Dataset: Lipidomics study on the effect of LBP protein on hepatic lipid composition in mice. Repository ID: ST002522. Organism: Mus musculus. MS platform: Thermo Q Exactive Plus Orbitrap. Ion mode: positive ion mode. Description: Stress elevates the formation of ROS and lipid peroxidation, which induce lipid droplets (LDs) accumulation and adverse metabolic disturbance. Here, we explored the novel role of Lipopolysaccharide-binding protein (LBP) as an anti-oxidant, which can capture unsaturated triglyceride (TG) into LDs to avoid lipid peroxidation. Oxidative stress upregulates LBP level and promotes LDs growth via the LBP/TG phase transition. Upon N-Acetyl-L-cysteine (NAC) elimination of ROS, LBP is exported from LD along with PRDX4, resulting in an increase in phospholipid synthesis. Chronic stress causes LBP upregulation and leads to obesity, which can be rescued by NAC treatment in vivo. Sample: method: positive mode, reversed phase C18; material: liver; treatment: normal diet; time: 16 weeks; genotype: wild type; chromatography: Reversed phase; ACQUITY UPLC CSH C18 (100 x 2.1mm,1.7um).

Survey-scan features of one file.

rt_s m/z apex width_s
653 1275.7962 6.3e4 6
654 658.5446 8.9e5 7
654 1072.3142 5.8e5 7
654 679.4742 4.6e5 7
654 1100.3267 2.0e5 4
654 1237.8217 1.3e5 6
654 1259.8052 6.7e4 6
654 774.9326 6.6e4 7
654 312.8898 5.8e4 29
654 294.8797 5.5e4 28
654 282.9064 5.4e4 20
655 508.5844 6.9e5 7
655 688.5933 1.1e5 8
657 705.4899 8.7e5 7
657 665.5150 7.6e5 7
657 660.5600 5.3e5 7
657 712.5923 3.8e5 7
657 681.4898 2.9e5 7
657 601.4843 1.7e5 7
657 822.6423 8.6e4 7
657 492.8866 5.6e4 24
657 362.8675 4.9e4 24
658 782.5736 7.0e5 8
658 796.6258 5.3e5 7
658 778.5764 2.9e5 18
658 772.6252 2.4e5 8
658 804.5552 1.7e5 7
658 800.5607 8.1e4 10
660 774.3217 1.6e5 6
660 883.7747 7.8e4 24
660 488.3611 4.8e4 15
661 816.5552 3.0e5 7
661 822.6031 2.4e5 7
661 838.5395 1.6e5 7
661 890.5905 5.7e4 6
662 452.4851 3.5e5 7
662 627.5001 2.4e5 7
662 622.5447 1.2e5 7
662 483.3709 5.3e4 13
664 792.5563 8.7e5 6
664 862.6369 7.5e5 7
664 814.5375 3.6e5 7
664 860.6197 1.8e5 6
664 882.5261 1.2e5 6
664 661.4692 7.1e4 10
664 884.6193 6.8e4 6
664 418.8818 5.6e4 27
665 434.8543 6.5e4 31
667 732.5576 1.5e5 8
668 774.5454 4.6e5 7
668 550.6315 4.0e5 15
668 702.5471 3.8e5 7
668 796.5274 2.4e5 7
668 1470.9114 1.7e5 6
668 724.5292 1.3e5 6
668 865.6536 6.5e4 8
668 897.7348 6.4e4 24
668 701.4136 5.5e4 14
668 300.8969 5.4e4 24
668 298.8789 4.8e4 27
669 782.5737 8.8e5 7
669 778.5789 2.4e5 7
669 804.5557 2.3e5 7
669 826.5379 1.0e5 6
669 800.5603 8.2e4 10
669 345.8991 6.3e4 27
669 232.9092 5.0e4 25
671 772.6254 3.2e5 7
671 301.2176 2.7e5 7
671 539.4487 1.3e5 6
671 616.5094 1.1e5 6
671 601.4988 7.9e4 6
672 729.5670 7.5e4 6
672 261.1324 4.9e4 24
674 563.4676 1.3e5 6
674 294.8674 5.5e4 27
675 523.5111 1.4e5 6
675 852.5746 1.3e5 7
676 784.5873 6.2e5 7
676 617.5160 6.7e4 8
678 1470.9104 7.1e5 7
678 655.4737 6.3e5 7
678 1492.8925 6.2e5 7
678 807.6390 6.0e5 7
678 768.9328 5.0e5 7
678 1487.9373 1.9e5 6
678 826.6359 1.8e5 7
678 819.5999 1.4e5 14
678 663.5777 1.3e5 7
678 530.4081 5.7e4 95
679 584.5275 5.3e5 7
679 742.6149 7.7e4 6
679 279.1965 7.2e4 92
679 880.7502 7.0e4 24
679 346.8819 5.3e4 92
679 230.1762 5.1e4 25
679 439.3827 4.8e4 33
681 826.5756 1.1e6 7
681 781.6246 7.5e5 5
681 681.4888 6.7e5 8
681 811.1035 4.5e5 7
681 688.5915 3.7e5 7
681 868.5604 3.6e5 7
681 946.5762 3.4e5 7
681 872.5717 3.2e5 7
681 605.4568 3.0e5 7
681 846.6730 2.4e5 7
681 1204.7839 2.2e5 10
681 847.6724 2.2e5 8
681 895.5806 2.1e5 7
681 1209.7392 2.1e5 8
681 940.5612 2.0e5 7
681 956.5316 1.9e5 7
681 1008.5466 1.9e5 4
681 754.5791 1.9e5 5
681 908.5723 1.8e5 7
681 888.5451 1.8e5 8
681 730.5780 1.7e5 7
681 780.5551 1.3e5 8
681 1187.7560 1.3e5 8
681 599.5063 1.2e5 7
681 960.4982 1.2e5 5
681 613.5625 1.1e5 15
681 1231.7195 9.4e4 10
681 780.5944 9.3e4 5
681 328.2490 8.9e4 35
681 823.6105 8.8e4 6
681 937.5535 5.9e4 5
681 290.1610 5.6e4 286
682 691.5305 3.5e5 7
682 686.5753 3.4e5 7
682 728.5622 2.8e5 7
682 930.5524 2.2e5 8
682 864.6503 2.1e5 8
682 413.7869 1.7e5 7
682 707.5047 1.6e5 14
682 1014.5664 1.3e5 5
682 845.6144 9.0e4 10
682 767.5840 8.9e4 16
682 1024.5202 7.8e4 5
682 203.0924 5.4e4 79
683 796.5879 8.1e5 7
683 820.5872 3.3e5 5
683 860.6186 3.2e5 7
683 818.5686 2.8e5 5
683 227.1653 6.3e4 275
683 297.1709 6.2e4 74
683 228.1970 6.1e4 61
685 833.6548 4.7e5 7
685 311.2592 2.2e5 126
685 901.6428 8.4e4 6
685 780.6370 6.5e4 37
686 770.5734 3.7e5 7
687 466.5006 2.6e5 7
689 785.6574 1.1e6 7
689 807.6392 2.2e5 8
689 822.6022 6.1e4 10
690 220.9357 2.8e5 273
690 232.9091 5.5e4 23
690 274.1661 4.9e4 12
692 1115.1100 1.6e5 6
692 285.2223 1.5e5 6
692 434.8543 7.4e4 55
693 639.5786 6.6e5 6
693 575.5061 5.7e5 7
693 683.4871 4.0e5 6
693 840.6524 3.2e5 8
693 730.5783 2.0e5 7
693 593.5172 1.7e5 7
693 624.2401 1.4e5 12
693 673.4565 1.0e5 8
693 294.9404 5.9e4 58
693 339.9056 5.0e4 19
693 295.1917 4.8e4 60
693 532.3874 4.8e4 21
694 314.2786 2.2e5 10
694 778.5780 2.0e5 5
694 414.8705 7.0e4 22
694 294.8672 6.0e4 61
694 489.4003 5.8e4 255
694 327.2906 5.2e4 65
694 354.3381 5.1e4 96
694 344.2443 5.0e4 202
696 836.6182 4.1e5 8
696 720.5582 1.1e5 7
696 706.6377 7.9e4 5
696 315.2544 6.0e4 297
696 453.3601 5.5e4 39
696 312.2544 5.2e4 60
696 247.1701 4.9e4 109
696 360.2760 4.9e4 14
697 601.5224 8.4e5 5
697 337.2751 6.6e5 10
697 339.2908 6.5e5 7
697 1260.0400 6.2e5 4
697 619.5330 6.2e5 5
697 709.5015 5.1e5 7
697 663.5710 3.9e5 7
697 588.5354 2.1e5 5
697 699.4739 1.5e5 5
697 703.4860 1.2e5 5
697 566.5531 1.2e5 5
697 761.4651 1.2e5 5
697 771.4725 1.1e5 5
697 777.4898 1.1e5 5
697 904.6049 1.0e5 7
697 600.5237 9.7e4 12
697 350.2557 8.1e4 30
697 686.4460 6.3e4 53
697 492.8866 5.4e4 15
697 344.2810 5.3e4 79
697 257.2123 4.9e4 18
697 371.2807 4.9e4 28
697 362.8674 4.9e4 23
697 367.2482 4.8e4 11
698 301.5451 1.4e5 21
698 312.8898 6.6e4 63
698 754.5767 6.4e4 8
698 500.3972 5.7e4 57
698 270.9790 5.7e4 15
698 265.1445 5.7e4 250
698 205.1598 5.6e4 95
698 269.1391 4.9e4 51
698 314.2424 4.8e4 8
698 610.4609 4.8e4 39
700 466.5002 1.2e5 5
700 383.3178 5.3e4 96
701 768.5554 8.5e5 8
701 790.5370 4.6e5 8
701 772.5890 3.1e5 14
701 717.5466 1.3e5 5
701 536.6155 1.0e5 5
701 822.6050 9.0e4 7
701 563.4463 7.0e4 8
702 1146.3332 5.0e5 7
702 1175.3440 1.9e5 6
702 858.5252 1.1e5 7
704 796.5896 9.7e5 6
704 818.5714 3.0e5 6
704 1173.3433 1.5e5 6
704 840.5530 1.3e5 6
705 691.5317 2.6e5 8
705 686.5765 1.9e5 6
705 966.3226 1.4e5 6
705 707.5041 1.2e5 7
705 848.6582 6.6e4 6
709 1501.9545 4.3e5 7
709 761.9414 2.7e5 6
709 769.9276 1.7e5 7
709 780.9180 1.6e5 6
709 783.9262 1.4e5 7
709 835.2871 1.4e5 6
709 772.9326 1.3e5 7
709 843.9322 1.3e5 7
709 1528.8887 1.2e5 6
709 742.9683 1.2e5 6
709 809.9344 9.1e4 6
709 754.4549 8.7e4 6
709 835.9159 8.4e4 6
709 765.4454 6.3e4 6
711 799.6733 1.0e6 7
711 821.6552 2.9e5 7
711 415.2135 5.5e4 63
712 840.6519 2.5e5 7
712 831.6988 1.1e5 6
712 690.6077 7.7e4 11
714 667.5313 8.1e5 7
714 662.5759 5.0e5 7
714 683.5054 2.1e5 7
714 294.8797 6.0e4 61
715 802.6367 3.4e5 8
715 603.4995 1.8e5 7
715 1281.8486 6.3e4 8
715 866.6690 5.6e4 10
716 773.6577 1.0e6 8
716 780.5948 3.0e5 7
716 795.6398 2.2e5 6
716 804.5938 1.4e5 6
716 794.5711 9.7e4 22
716 596.6012 9.5e4 21
716 805.6832 8.6e4 6
716 1265.8533 8.4e4 6
719 748.6262 2.2e5 7
719 629.5155 1.8e5 8
719 624.5606 1.0e5 8
719 721.5108 5.5e4 25
721 876.8056 3.1e5 6
721 902.8209 9.4e4 15
721 345.8990 6.9e4 64
722 565.5694 1.1e5 21
724 821.6552 6.3e4 6
725 691.5312 2.5e5 7
725 799.6733 2.4e5 7
725 686.5763 1.9e5 7
725 774.6401 1.4e5 7
725 707.5034 9.7e4 8
725 738.6283 9.3e4 12
726 581.6373 9.3e5 7
726 567.6214 8.2e5 6
726 502.4983 6.8e5 7
726 538.5697 6.7e5 7
726 539.5663 4.5e5 7
726 524.5542 3.1e5 7
726 518.4726 1.5e5 6
726 824.6570 7.8e4 7
726 317.1463 6.8e4 57
726 362.8673 5.7e4 28
726 1211.7537 4.8e4 10
728 743.5838 1.3e5 15
728 806.6099 5.0e4 10
730 693.5464 3.2e5 7
730 688.5916 2.4e5 8
730 709.5206 1.4e5 8
730 548.5058 1.1e5 6
730 331.1620 6.9e4 57
730 270.9790 5.0e4 31
730 242.9267 5.0e4 57
732 785.2365 9.3e5 7
732 667.5311 1.8e5 11
732 424.8987 1.5e5 254
732 662.5758 1.2e5 11
732 655.5311 7.1e4 7
732 232.9091 5.8e4 201
732 340.9323 4.8e4 39
733 288.9232 6.1e5 276
733 269.2271 6.3e4 7
735 414.8702 5.2e4 29
735 218.9209 4.8e4 29
736 876.8053 3.9e5 5
736 874.7896 2.5e5 5
736 851.7927 6.6e4 38
736 300.8967 6.0e4 58
737 730.5785 1.7e5 8
737 780.5951 1.4e5 5
737 567.6216 1.3e5 7
737 525.5754 9.9e4 5
737 261.1324 7.7e4 60
737 752.5641 6.4e4 10
740 308.8597 6.6e4 60
740 492.8866 6.0e4 40
740 413.8870 4.8e4 31
743 769.5991 4.1e5 13
743 790.6319 3.1e5 6
743 764.6436 2.9e5 13
743 785.5720 1.4e5 14
743 972.7389 1.2e5 6
743 994.7202 1.0e5 6
743 805.6706 7.4e4 7
743 659.4865 6.8e4 11
744 816.6512 6.4e5 14
744 586.5433 4.5e5 10
744 607.4732 2.9e5 7
744 551.5059 2.2e5 14
744 913.6114 1.9e5 7
744 897.6406 1.6e5 7
744 426.3208 1.6e5 8
744 881.7607 1.5e5 11
744 955.6207 1.4e5 6
744 842.6686 1.3e5 10
744 1039.6337 1.2e5 7
744 965.6274 1.1e5 7
744 792.6735 9.4e4 8
744 825.7777 8.1e4 63
744 806.6674 7.1e4 11
744 811.5895 6.9e4 7
744 307.2278 5.3e4 262
746 903.6581 8.2e5 7
746 851.6432 3.1e5 7
746 971.6459 2.8e5 7
746 795.6145 2.3e5 10
746 203.4187 2.1e5 7
746 893.6280 1.8e5 8
746 933.6376 1.5e5 7
746 203.4247 1.3e5 7
746 981.5999 1.2e5 6
746 203.6695 1.1e5 6
746 1049.5894 6.9e4 6
746 881.6622 5.5e4 6
746 230.2490 5.2e4 73
747 1221.3513 5.7e5 7
747 683.5045 5.6e5 7
747 690.6077 2.9e5 7
747 946.7215 1.2e5 7
747 267.9629 6.6e4 64
747 205.1232 5.5e4 18
747 1187.0269 5.1e4 6
747 249.1497 5.0e4 149
749 1220.3501 4.3e5 7
749 301.5441 1.5e5 11
749 732.5939 1.4e5 6
749 838.6329 1.3e5 12
749 675.4731 9.8e4 7
749 1249.3691 8.9e4 6
749 274.1661 6.3e4 64
749 355.2495 5.3e4 76
749 314.2422 5.2e4 52
749 345.2650 5.1e4 258
750 877.6421 8.9e5 7
750 577.5215 8.3e5 7
750 1212.0398 6.1e5 5
